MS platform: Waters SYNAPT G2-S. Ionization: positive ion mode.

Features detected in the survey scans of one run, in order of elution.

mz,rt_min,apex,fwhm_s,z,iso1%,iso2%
149.108,10.95,4.8e2,116,-,-,-
666.824,10.95,4.6e2,56,-,-,-
331.215,10.95,3.6e2,24,-,-,-
444.244,10.95,2.7e2,87,-,-,-
846.691,10.95,2.6e2,35,-,-,-
192.139,10.95,2.3e2,44,-,-,-
176.936,10.95,1.5e2,24,-,-,-
582.402,11.01,1.6e3,12,2,52,-
452.835,11.01,5.1e2,52,-,-,-
834.738,11.01,4.5e2,36,-,-,-
118.065,11.01,2.6e2,43,-,-,-
724.786,11.01,2.2e2,39,-,-,-
153.139,11.01,1.7e2,28,-,-,-
802.797,11.09,4.2e2,100,-,-,-
174.082,11.09,3.8e2,51,-,-,-
141.104,11.09,3.4e2,112,-,-,-
227.127,11.09,3.1e2,87,-,-,-
286.952,11.15,3.9e2,52,-,-,-
650.845,11.15,3.4e2,28,-,-,-
134.097,11.15,3.4e2,148,-,-,-
430.392,11.15,3.3e2,89,-,-,-
285.206,11.15,2.8e2,48,-,-,-
371.255,11.15,2.0e2,36,-,-,-
509.324,11.22,1.9e3,31,-,-,-
178.134,11.22,5.7e2,71,-,-,-
283.224,11.22,3.8e2,111,-,-,-
166.134,11.22,3.0e2,116,-,-,-
489.192,11.22,3.0e2,21,-,-,-
640.819,11.22,2.5e2,84,-,-,-
176.082,11.22,2.0e2,39,-,-,-
273.095,11.28,2.2e3,252,-,-,-
109.077,11.28,9.6e2,219,-,-,-
818.770,11.28,5.2e2,103,-,-,-
305.097,11.28,2.9e2,52,-,-,-
504.846,11.28,2.9e2,92,-,-,-
126.077,11.28,2.3e2,48,-,-,-
271.116,11.28,2.0e2,20,-,-,-
317.049,11.28,2.0e2,84,-,-,-
153.067,11.28,1.7e2,41,-,-,-
817.667,11.36,3.0e2,59,-,-,-
127.087,11.36,3.0e2,24,-,-,-
166.951,11.36,2.5e2,24,-,-,-
593.218,11.36,2.1e2,44,-,-,-
182.129,11.36,2.0e2,39,-,-,-
164.145,11.42,3.3e2,48,-,-,-
393.297,11.42,2.9e2,39,-,-,-
289.155,11.42,2.8e2,59,-,-,-
350.253,11.42,2.4e2,56,-,-,-
231.099,11.42,2.1e2,64,-,-,-
159.092,11.42,2.1e2,28,-,-,-
149.024,11.42,1.7e2,39,-,-,-
598.839,11.47,6.6e2,103,-,-,-
229.067,11.47,4.0e2,35,-,-,-
377.207,11.47,3.4e2,31,-,-,-
150.091,11.47,3.2e2,36,-,-,-
126.092,11.47,2.0e2,39,-,-,-
691.493,11.47,1.9e2,31,-,-,-
509.096,11.47,1.5e2,44,-,-,-
233.079,11.55,7.8e2,247,-,-,-
441.106,11.55,4.3e2,31,-,-,-
631.272,11.55,3.2e2,44,-,-,-
204.151,11.55,2.6e2,80,-,-,-
373.121,11.61,9.7e2,35,-,-,-
381.112,11.61,6.3e2,75,-,-,-
151.087,11.61,4.8e2,28,-,-,-
133.077,11.61,3.9e2,212,-,-,-
150.978,11.61,3.7e2,191,-,-,-
182.190,11.61,3.6e2,41,-,-,-
808.739,11.61,3.1e2,95,-,-,-
177.103,11.61,2.6e2,56,-,-,-
469.332,11.61,1.9e2,20,-,-,-
217.145,11.61,1.6e2,56,-,-,-
138.103,11.69,1.4e3,191,-,-,-
357.143,11.69,7.6e2,39,-,-,-
485.302,11.69,5.5e2,21,-,-,-
425.132,11.69,3.1e2,21,-,-,-
400.217,11.69,2.6e2,79,-,-,-
587.248,11.69,2.6e2,33,-,-,-
164.129,11.69,2.5e2,51,-,-,-
261.072,11.69,2.2e2,31,-,-,-
221.165,11.69,2.2e2,41,-,-,-
126.067,11.69,2.1e2,64,-,-,-
123.101,11.69,1.4e2,20,-,-,-
201.074,11.75,9.6e2,244,-,-,-
190.108,11.75,3.6e2,36,-,-,-
824.717,11.75,3.3e2,36,-,-,-
464.858,11.75,3.1e2,79,-,-,-
216.132,11.75,3.1e2,48,-,-,-
588.806,11.75,2.4e2,84,-,-,-
836.742,11.75,2.3e2,52,-,-,-
172.153,11.75,2.1e2,16,-,-,-
205.145,11.75,1.9e2,31,-,-,-
756.726,11.75,1.7e2,15,-,-,-
357.148,11.82,8.4e2,39,-,-,-
389.095,11.82,5.7e2,28,-,-,-
465.170,11.82,5.2e2,16,-,-,-
750.785,11.82,4.9e2,31,-,-,-
631.110,11.82,3.5e2,64,-,-,-
289.153,11.82,2.5e2,39,-,-,-
373.221,11.82,2.5e2,44,-,-,-
345.184,11.82,2.5e2,24,-,-,-
149.072,11.82,2.3e2,31,-,-,-
194.130,11.88,3.8e2,195,-,-,-
157.084,11.88,3.7e2,24,-,-,-
184.890,11.88,3.4e2,23,-,-,-
760.220,11.88,3.1e2,15,-,-,-
759.221,11.88,2.8e2,15,-,-,-
461.139,11.88,2.3e2,35,-,-,-
779.148,11.94,9.8e2,20,-,-,-
780.149,11.94,8.2e2,16,1,63,-
167.118,11.94,4.0e2,90,-,-,-
355.283,11.94,4.0e2,112,-,-,-
313.235,11.94,3.6e2,105,-,-,-
637.247,11.94,3.5e2,72,-,-,-
191.118,11.94,3.1e2,84,-,-,-
192.151,11.94,2.6e2,48,-,-,-
214.111,11.94,2.5e2,44,-,-,-
180.114,12.02,4.3e2,167,-,-,-
700.769,12.02,2.5e2,44,-,-,-
181.134,12.02,2.3e2,23,-,-,-
606.781,12.02,2.2e2,39,-,-,-
352.102,12.02,2.1e2,20,-,-,-
620.754,12.02,2.1e2,28,-,-,-
684.794,12.02,2.0e2,52,-,-,-
810.738,12.02,1.9e2,56,-,-,-
150.103,12.07,9.4e2,111,-,-,-
514.873,12.07,5.9e2,172,-,-,-
220.113,12.07,3.9e2,151,-,-,-
192.113,12.07,3.6e2,228,-,-,-
121.041,12.07,2.5e2,31,-,-,-
255.977,12.07,1.8e2,21,-,-,-
164.107,12.15,2.9e2,96,-,-,-
376.257,12.15,2.1e2,36,-,-,-
140.070,12.15,2.1e2,92,-,-,-
203.129,12.15,1.8e2,23,-,-,-
165.140,12.21,4.3e2,139,-,-,-
245.115,12.21,3.5e2,100,-,-,-
138.092,12.21,3.4e2,56,-,-,-
653.288,12.21,2.7e2,24,-,-,-
831.687,12.21,2.6e2,59,-,-,-
184.113,12.21,2.1e2,41,-,-,-
247.169,12.21,1.7e2,31,-,-,-
318.125,12.29,4.0e2,164,-,-,-
140.083,12.29,2.7e2,64,-,-,-
259.081,12.29,2.4e2,28,-,-,-
402.815,12.29,2.0e2,28,-,-,-
333.095,12.34,1.2e3,155,-,-,-
354.285,12.34,6.4e2,131,-,-,-
108.081,12.34,4.6e2,227,-,-,-
302.078,12.34,2.5e2,64,-,-,-
141.103,12.34,2.5e2,56,-,-,-
565.234,12.34,2.4e2,39,-,-,-
327.382,12.34,2.2e2,33,-,-,-
382.109,12.34,1.6e2,24,-,-,-
240.005,12.40,5.2e2,92,-,-,-
396.872,12.40,4.2e2,43,-,-,-
204.129,12.40,4.0e2,28,-,-,-
719.521,12.40,3.7e2,60,-,-,-
845.714,12.40,3.4e2,48,-,-,-
181.096,12.40,3.1e2,64,-,-,-
338.286,12.40,2.8e2,69,-,-,-
357.116,12.40,2.4e2,48,-,-,-
202.135,12.40,2.4e2,41,-,-,-
383.319,12.40,1.8e2,23,-,-,-
277.104,12.48,4.1e2,60,-,-,-
463.868,12.48,2.7e2,52,-,-,-
688.743,12.48,2.1e2,31,-,-,-
633.110,12.48,1.9e2,48,-,-,-
111.092,12.54,9.7e2,207,-,-,-
301.162,12.54,7.1e2,59,-,-,-
761.569,12.54,4.9e2,28,-,-,-
325.271,12.54,3.1e2,75,-,-,-
421.233,12.54,3.0e2,23,-,-,-
359.203,12.54,3.0e2,69,-,-,-
740.758,12.54,2.7e2,48,-,-,-
100.077,12.54,2.6e2,49,-,-,-
182.190,12.54,2.6e2,16,-,-,-
305.099,12.54,2.4e2,67,-,-,-
122.072,12.54,1.8e2,28,-,-,-
178.161,12.54,1.8e2,41,-,-,-
362.931,12.62,4.2e2,39,-,-,-
172.153,12.62,2.4e2,36,-,-,-
705.130,12.62,1.8e2,31,-,-,-
123.092,12.67,1.7e3,240,-,-,-
148.113,12.67,3.9e2,43,-,-,-
166.135,12.67,3.0e2,41,-,-,-
152.107,12.67,2.8e2,44,-,-,-
356.193,12.67,2.7e2,39,-,-,-
350.269,12.67,2.3e2,48,-,-,-
125.108,12.75,2.0e3,239,-,-,-
537.165,12.75,1.9e3,12,-,-,-
494.806,12.75,7.0e2,60,-,-,-
750.778,12.75,5.6e2,56,-,-,-
332.332,12.75,5.0e2,24,-,-,-
499.154,12.75,4.0e2,16,-,-,-
415.155,12.75,3.9e2,20,-,-,-
373.221,12.75,3.4e2,36,-,-,-
445.169,12.75,2.7e2,28,-,-,-
267.100,12.75,2.3e2,36,-,-,-
557.097,12.81,1.6e3,31,-,-,-
